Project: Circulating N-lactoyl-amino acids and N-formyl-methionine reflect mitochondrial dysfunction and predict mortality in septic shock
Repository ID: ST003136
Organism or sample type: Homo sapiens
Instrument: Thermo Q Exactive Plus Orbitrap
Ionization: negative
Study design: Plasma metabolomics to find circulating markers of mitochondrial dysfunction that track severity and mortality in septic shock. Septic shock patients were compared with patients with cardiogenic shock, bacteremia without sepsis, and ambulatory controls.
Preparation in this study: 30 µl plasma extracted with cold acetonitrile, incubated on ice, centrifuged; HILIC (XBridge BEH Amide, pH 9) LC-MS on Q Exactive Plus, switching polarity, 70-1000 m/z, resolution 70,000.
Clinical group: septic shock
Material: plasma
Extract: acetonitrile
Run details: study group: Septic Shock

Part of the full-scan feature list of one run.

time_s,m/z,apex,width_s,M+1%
87,197.155,2.0e7,3,-
87,224.062,6.8e6,5,21
87,297.244,5.3e6,5,21
87,178.087,2.5e6,3,-
87,303.145,2.3e6,6,15
87,269.212,2.3e6,6,-
87,293.212,2.0e6,5,20
87,141.017,2.0e6,6,-
87,173.987,1.7e6,6,-
89,195.139,7.0e6,6,12
89,267.197,1.4e6,7,18
89,426.298,1.1e6,6,25
90,250.014,2.8e7,8,6
90,171.139,8.5e6,7,10
90,205.123,3.9e6,7,15
90,476.248,3.2e6,7,28
90,159.118,2.2e6,6,13
90,840.576,1.8e6,7,50
90,115.040,1.6e6,8,-
90,368.219,1.5e6,5,-
90,342.203,1.3e6,6,-
90,868.607,1.1e6,7,62
91,183.139,6.6e6,7,11
91,193.123,4.9e6,7,12
91,271.228,2.2e6,9,18
91,376.188,1.6e6,7,20
92,230.078,2.5e8,7,9
92,170.057,7.7e7,7,6
92,293.176,1.4e7,6,18
92,239.165,8.8e6,6,15
92,157.087,7.9e6,7,8
92,241.181,7.0e6,8,14
92,137.024,6.3e6,7,8
92,216.063,2.7e6,7,6
92,844.607,2.0e6,9,59
92,127.028,1.9e6,5,-
92,842.591,1.3e6,8,46
92,766.539,1.2e6,6,54
93,126.031,1.7e8,7,4
93,140.047,2.7e7,7,6
93,169.123,1.4e7,7,10
93,213.063,6.6e6,7,9
93,110.036,6.0e6,8,5
93,283.109,4.5e6,7,19
93,816.576,4.0e6,7,48
93,231.076,2.7e6,7,-
93,340.188,2.3e6,7,18
93,284.223,1.9e6,5,-
93,557.363,1.6e6,5,33
93,163.076,1.6e6,6,10
93,206.034,1.4e6,7,-
93,155.071,1.2e6,6,-
94,429.301,4.7e6,6,29
94,157.123,3.7e6,7,11
94,215.165,3.6e6,6,15
94,818.591,2.5e6,8,52
96,213.150,1.5e7,6,12
96,185.118,1.4e7,5,11
96,167.108,4.2e6,6,10
96,256.968,2.7e6,5,-
96,258.966,2.5e6,5,-
96,95.025,2.1e6,7,9
96,400.209,2.1e6,5,-
96,372.178,2.0e6,5,-
96,336.157,1.8e6,6,-
96,313.239,1.7e6,6,20
96,167.035,1.1e6,5,-
96,315.254,1.1e6,6,20
97,186.052,8.7e7,6,6
97,112.015,6.7e7,6,4
97,143.108,3.1e7,6,9
97,165.092,2.4e7,5,10
97,168.041,2.2e7,6,7
97,187.134,1.5e7,8,11
97,222.029,1.4e7,5,-
97,123.020,1.0e7,6,5
97,155.046,6.1e6,6,8
97,82.954,4.5e6,6,-
97,224.026,4.4e6,5,-
97,311.223,3.5e6,6,20
97,273.030,2.7e6,3,6
97,352.152,2.1e6,3,-
97,241.087,1.7e6,5,18
97,84.951,1.7e6,5,-
97,374.193,1.6e6,5,15
97,189.052,1.6e6,5,-
97,314.172,1.6e6,3,-
97,183.103,1.5e6,6,-
97,531.300,1.4e6,6,-
97,96.021,1.4e6,5,-
97,201.150,1.2e6,6,-
98,246.073,5.4e7,6,9
98,142.026,1.2e7,6,5
98,153.056,1.1e7,6,8
98,138.031,9.2e6,6,3
98,426.265,7.5e6,6,30
98,229.058,6.8e6,5,-
98,156.041,5.4e6,6,6
98,453.177,4.2e6,5,22
98,205.135,3.0e6,6,-
